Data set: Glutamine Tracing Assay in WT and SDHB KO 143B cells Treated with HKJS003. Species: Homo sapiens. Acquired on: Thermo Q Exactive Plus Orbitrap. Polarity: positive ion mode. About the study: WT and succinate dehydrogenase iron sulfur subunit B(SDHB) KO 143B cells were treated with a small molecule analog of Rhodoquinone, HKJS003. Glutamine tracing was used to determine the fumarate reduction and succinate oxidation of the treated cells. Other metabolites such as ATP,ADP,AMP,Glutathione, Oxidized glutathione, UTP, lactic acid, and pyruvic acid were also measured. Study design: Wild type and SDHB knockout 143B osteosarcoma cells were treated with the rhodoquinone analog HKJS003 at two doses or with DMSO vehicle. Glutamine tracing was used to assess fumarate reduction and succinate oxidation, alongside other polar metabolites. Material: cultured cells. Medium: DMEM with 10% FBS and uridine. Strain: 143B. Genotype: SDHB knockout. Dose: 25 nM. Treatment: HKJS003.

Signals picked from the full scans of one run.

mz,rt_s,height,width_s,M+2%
180.139,779,2.8e4,16,-
176.116,781,3.1e5,25,-
118.082,781,5.0e4,19,-
132.056,781,2.7e4,20,-
167.093,781,2.5e4,17,-
238.228,781,2.2e4,16,-
175.131,782,3.9e4,29,-
133.102,782,2.5e4,17,-
389.346,782,2.5e4,6,-
536.374,783,3.0e4,16,-
252.144,783,2.1e4,23,-
228.171,785,4.3e4,38,-
87.045,785,3.7e4,36,-
192.102,785,3.6e4,29,-
78.956,785,2.8e4,12,-
123.092,785,2.5e4,12,-
340.884,785,2.5e4,19,-
84.056,785,2.3e4,14,-
222.116,786,3.8e4,27,-
526.432,786,3.4e4,25,-
180.045,786,2.9e4,23,-
127.123,786,2.7e4,17,-
74.095,788,2.0e5,20,-
126.078,788,5.3e4,32,-
258.939,788,4.0e4,116,-
313.176,788,3.7e4,9,-
354.036,788,3.0e4,7,-
198.124,788,2.7e4,22,-
154.913,788,2.5e4,10,-
130.164,789,5.2e4,58,-
167.118,789,3.6e4,154,-
100.040,791,2.7e4,20,-
118.082,792,6.5e4,123,-
118.082,792,6.4e4,16,-
344.228,792,2.7e4,25,-
225.185,792,2.7e4,9,-
91.055,795,7.3e4,26,-
186.124,795,3.2e4,36,-
171.157,795,3.1e4,99,-
760.221,795,2.8e4,19,-
169.122,795,2.4e4,9,-
161.096,798,3.2e4,70,-
454.870,798,3.0e4,13,-
122.060,798,2.8e4,45,-
211.169,798,2.3e4,20,-
236.899,799,3.4e4,28,-
160.097,799,3.1e4,22,-
400.244,799,2.8e4,17,-
133.098,801,3.9e4,16,-
285.200,801,3.1e4,30,-
96.056,801,2.2e4,19,-
184.133,802,3.5e4,45,-
74.077,802,3.1e4,44,-
142.098,802,2.7e4,51,-
159.100,804,3.0e4,10,-
230.139,804,2.8e4,16,-
130.155,804,2.7e4,13,-
398.265,804,2.7e4,30,-
193.123,804,2.4e4,17,-
274.994,804,2.0e4,12,-
137.984,805,3.0e4,29,-
420.332,805,2.8e4,7,-
111.081,805,2.8e4,35,-
255.232,805,2.4e4,17,-
200.201,807,2.5e4,38,-
187.181,807,2.2e4,13,-
189.135,808,2.4e5,20,-
178.086,808,2.8e4,15,-
354.036,808,2.5e4,25,-
167.093,808,2.3e4,9,-
224.882,808,2.3e4,6,-
118.091,810,5.7e4,52,-
133.080,810,3.2e4,81,-
452.881,810,2.7e4,26,-
169.097,810,2.2e4,19,-
84.064,811,3.1e4,12,-
169.170,811,2.1e4,13,-
222.149,812,3.0e4,19,-
206.154,812,2.9e4,57,-
96.064,812,2.6e4,10,-
218.984,812,2.6e4,33,-
132.056,812,2.4e4,13,-
104.107,814,3.2e5,6,-
91.055,814,5.7e4,6,-
118.090,814,4.6e4,28,-
272.222,814,3.3e4,68,-
296.926,814,3.0e4,38,-
614.484,814,2.9e4,19,-
313.176,814,2.8e4,73,-
159.100,817,2.7e4,25,-
118.083,818,6.1e4,33,-
130.154,818,4.9e4,86,-
154.913,818,3.0e4,23,-
213.112,818,2.7e4,12,-
304.176,818,2.5e4,12,-
252.163,820,1.8e5,23,-
237.164,820,2.6e4,38,-
344.228,820,2.6e4,16,-
255.232,821,3.0e4,17,-
220.206,821,2.9e4,23,-
248.237,821,2.1e4,15,-
126.078,823,4.6e4,38,-
238.953,823,3.4e4,39,-
175.090,823,2.8e4,13,-
204.923,823,2.7e4,41,-
503.319,823,2.7e4,12,-
240.143,823,2.6e4,26,-
114.105,823,2.4e4,15,-
145.142,823,2.2e4,7,-
429.279,824,3.5e4,70,-
126.055,824,3.0e4,106,-
94.046,824,3.0e4,16,-
236.900,824,2.5e4,12,-
76.104,824,2.5e4,19,-
108.058,824,2.4e4,10,-
377.229,824,2.3e4,26,-
333.300,825,3.0e4,19,-
400.244,825,2.9e4,23,-
138.103,825,2.8e4,64,-
179.118,825,2.0e4,16,-
252.665,827,5.8e4,23,-
114.055,827,3.2e4,97,-
222.117,827,3.1e4,38,-
526.432,828,2.9e4,52,-
125.096,828,2.9e4,17,-
536.374,828,2.8e4,32,-
222.149,828,2.7e4,20,-
127.076,828,2.6e4,36,-
133.105,830,3.9e4,9,-
169.097,830,2.1e4,16,-
198.124,830,2.0e4,30,-
117.139,831,3.3e4,81,-
389.346,831,2.8e4,10,-
383.218,831,2.7e4,13,-
211.169,831,2.5e4,26,-
160.153,831,1.9e4,9,-
151.035,833,9.0e4,90,-
170.154,833,3.4e4,58,-
111.021,833,2.8e4,42,-
289.274,833,2.6e4,10,-
200.128,833,2.6e4,67,-
103.006,834,2.8e4,35,-
94.046,836,3.7e4,44,-
214.099,839,3.3e4,36,-
218.984,839,2.9e4,12,-
137.065,839,2.6e4,19,-
145.142,839,2.4e4,9,-
228.196,840,2.4e4,19,-
91.055,841,6.5e4,29,-
108.058,841,3.2e4,19,-
420.332,841,2.6e4,17,-
212.085,841,2.0e4,16,-
379.969,843,3.1e4,16,-
197.117,843,2.5e4,16,-
235.081,843,2.5e4,10,-
104.071,844,3.0e5,104,-
118.091,844,5.6e4,41,-
198.149,844,3.4e4,23,-
198.113,844,3.2e4,106,-
158.081,844,3.0e4,22,-
253.216,844,2.3e4,16,-
130.164,846,4.9e4,46,-
160.133,846,3.5e4,100,-
183.102,846,3.4e4,77,-
87.094,846,3.0e4,41,-
137.096,846,2.5e4,29,-
309.088,846,2.4e4,20,-
133.101,846,2.3e4,30,-
268.104,847,2.9e4,16,-
377.229,847,2.7e4,25,-
93.070,847,2.6e4,15,-
239.164,847,2.5e4,15,-
274.994,847,2.4e4,26,-
536.374,849,2.8e4,20,-
97.040,850,3.7e4,114,-
760.221,850,3.5e4,91,-
100.040,850,2.9e4,45,-
238.953,850,2.3e4,19,-
96.056,850,2.3e4,15,-
116.053,852,3.5e4,68,-
156.987,852,1.9e4,9,-
216.123,853,2.6e4,35,-
375.013,853,2.4e4,10,-
154.913,853,2.3e4,13,-
224.882,855,2.5e4,32,-
420.332,855,2.4e4,20,-
169.123,855,1.9e4,9,-
175.090,856,2.9e4,25,-
127.123,856,2.8e4,17,-
183.138,856,2.3e4,23,-
105.070,857,3.4e4,123,-
255.232,857,2.9e4,46,-
148.076,857,2.5e4,12,-
131.082,857,2.1e4,7,-
242.879,857,1.9e4,13,-
358.234,859,4.1e4,157,-
169.097,859,2.9e4,23,-
201.160,859,2.8e4,38,-
240.181,859,1.9e4,10,-
91.055,860,6.9e4,94,-
138.066,860,4.0e4,83,-
180.045,860,3.1e4,65,-
127.076,860,2.8e4,22,-
141.066,860,2.8e4,64,-
204.923,860,2.5e4,9,-
75.103,862,3.3e4,9,-
74.105,862,3.1e4,13,-
161.096,862,3.1e4,13,-
137.984,862,2.5e4,12,-
383.218,862,2.5e4,15,-
253.180,862,2.3e4,17,-
213.112,862,2.2e4,13,-
152.082,865,3.7e4,162,-
148.087,865,2.3e4,12,-
222.116,866,3.3e4,19,-
272.222,868,3.2e4,39,-
87.094,868,2.5e4,20,-
351.937,868,2.5e4,32,-
156.988,868,1.8e4,9,-
192.175,869,3.6e4,64,-
389.346,869,3.0e4,33,-
163.033,869,2.8e4,7,-
117.111,869,2.8e4,17,-
154.913,869,2.6e4,12,-
214.180,869,2.5e4,28,-
160.097,870,2.7e4,41,-
268.104,870,2.6e4,30,-
248.237,870,2.4e4,41,-
98.080,870,2.2e4,12,-
186.124,872,3.9e4,71,-
259.190,872,3.8e4,19,-
210.113,872,3.6e4,102,-
127.112,872,2.6e4,15,-
132.166,873,3.4e4,94,-
686.202,873,3.3e4,68,-
400.244,873,3.0e4,28,-
206.118,873,2.7e4,10,-
222.921,875,3.9e4,125,-
111.081,875,3.7e4,29,-
236.165,875,3.7e4,120,-
192.102,875,3.3e4,115,-
304.176,875,2.6e4,15,-
114.105,875,2.4e4,19,-
212.165,875,2.4e4,15,-
178.159,875,2.1e4,25,-
179.990,876,2.4e4,48,-
161.096,876,2.4e4,17,-
429.279,878,3.7e4,119,-
256.984,878,3.0e4,19,-
240.143,878,3.0e4,23,-
132.066,878,2.0e4,10,-
75.103,879,3.5e4,29,-
267.232,879,2.6e4,23,-
454.870,881,3.9e4,55,-
222.962,881,3.3e4,83,-
130.155,881,3.1e4,13,-
203.934,881,2.7e4,16,-
137.096,881,2.6e4,9,-
117.067,881,2.0e4,6,-
143.118,882,3.3e4,133,-
226.905,882,2.8e4,54,-
213.185,882,2.6e4,22,-
118.091,884,5.5e4,30,-
130.164,884,4.8e4,55,-
84.064,884,3.0e4,17,-
229.236,884,2.4e4,13,-
126.078,885,6.3e4,110,-
223.118,885,2.9e4,71,-
159.100,885,2.5e4,22,-
133.100,886,3.3e4,16,-
175.090,886,3.2e4,41,-
116.962,886,2.9e4,36,-
224.882,886,2.8e4,36,-
212.033,886,2.6e4,9,-
274.994,886,2.3e4,32,-
172.112,888,2.8e4,30,-
482.406,888,2.7e4,19,-
111.021,889,3.1e4,35,-
169.122,889,2.5e4,41,-
226.937,889,2.3e4,17,-
125.071,891,2.7e5,367,-
114.055,891,3.2e4,28,-
169.097,891,2.6e4,15,-
222.116,892,2.8e4,13,-
225.149,892,2.4e4,12,-
340.268,892,2.4e4,16,-
103.051,892,2.3e4,25,-
313.176,894,3.3e4,30,-
154.913,894,3.1e4,33,-
166.098,894,2.5e4,16,-
173.129,894,2.2e4,9,-
133.099,895,5.4e4,99,-
74.102,895,4.5e4,28,-
285.200,895,3.2e4,70,-
160.097,895,3.0e4,25,-
351.937,895,2.8e4,17,-
239.201,895,2.8e4,36,-
151.112,895,2.4e4,15,-
100.040,895,2.1e4,20,-
248.237,897,2.9e4,41,-
96.056,897,2.9e4,25,-
84.064,897,2.9e4,19,-
309.088,897,2.5e4,16,-
142.098,897,2.2e4,9,-
220.206,898,3.5e4,118,-
123.092,898,2.7e4,32,-
76.104,898,2.5e4,15,-
150.128,898,2.2e4,29,-
165.071,900,2.8e4,25,-
383.218,900,2.5e4,15,-
108.058,900,2.1e4,28,-
198.113,901,3.4e4,51,-
203.934,901,2.3e4,12,-
183.138,902,3.3e4,30,-
400.244,902,2.3e4,28,-
159.162,904,3.0e4,20,-
200.201,904,2.7e4,23,-
237.164,904,2.5e4,39,-
130.154,905,5.4e4,80,-
134.071,905,3.0e4,7,-
228.196,905,2.6e4,16,-
161.096,905,2.6e4,20,-
389.346,905,2.5e4,23,-
159.100,905,2.5e4,6,-
192.062,905,2.0e4,13,-
132.166,907,2.9e4,33,-
198.149,907,2.4e4,32,-
218.984,907,2.3e4,25,-
222.963,908,3.7e4,54,-
454.870,908,3.3e4,33,-
83.050,908,3.0e4,42,-
173.137,908,2.3e4,12,-
214.981,908,2.1e4,12,-
127.123,910,3.3e4,45,-
225.149,910,2.5e4,12,-
173.129,910,2.2e4,12,-
159.169,911,1.5e5,67,-
206.118,911,3.4e4,13,-
420.332,911,2.9e4,16,-
108.058,911,2.8e4,6,-
197.117,911,2.8e4,19,-
127.112,911,2.7e4,12,-
170.154,911,2.2e4,10,-
610.185,913,3.0e4,32,-
268.104,913,2.8e4,29,-
239.201,913,2.8e4,15,-
375.013,913,2.7e4,28,-
87.094,913,2.5e4,13,-
118.083,915,5.6e4,68,-
184.133,915,4.2e4,110,-
399.014,915,3.6e4,65,-
201.160,915,2.6e4,9,-
313.176,915,2.5e4,7,-
126.075,915,2.1e4,15,-
160.097,918,2.5e4,9,-
335.090,918,2.4e4,12,-
137.984,918,2.3e4,10,-
227.128,920,3.3e4,35,-
258.939,920,3.1e4,28,-
145.142,920,2.7e4,30,-
122.060,920,2.5e4,17,-
117.139,921,3.0e4,46,-
311.295,921,2.9e4,9,-
257.153,921,2.5e4,19,-
208.133,923,4.0e4,161,-
197.117,923,2.7e4,35,-
172.112,923,2.1e4,15,-
104.107,924,1.5e5,7,-
118.082,924,5.4e4,20,-
130.154,924,4.4e4,26,-
125.096,924,3.5e4,28,-
111.081,924,2.7e4,77,-
610.184,926,2.3e4,19,-
283.227,927,2.4e4,25,-
240.143,929,3.5e4,52,-
178.086,929,3.1e4,12,-
214.099,929,3.0e4,52,-
206.118,929,2.5e4,9,-
230.139,929,2.1e4,12,-
74.095,930,1.4e5,32,-
133.105,930,3.3e4,142,-
760.221,930,3.2e4,39,-
222.921,930,2.5e4,20,-
213.185,930,2.4e4,9,-
167.082,931,2.9e4,13,-
192.175,931,2.8e4,22,-
153.077,931,2.8e4,10,-
220.895,931,2.6e4,10,-
94.046,931,2.5e4,10,-
87.094,931,2.4e4,12,-
333.300,931,2.2e4,9,-
274.994,933,3.2e4,49,-
96.056,933,2.7e4,41,-
285.200,933,2.3e4,16,-
267.196,933,2.3e4,15,-
105.070,934,3.6e4,58,-
141.066,934,2.8e4,12,-
172.112,934,2.7e4,10,-
169.123,934,2.6e4,29,-
109.065,934,2.6e4,19,-
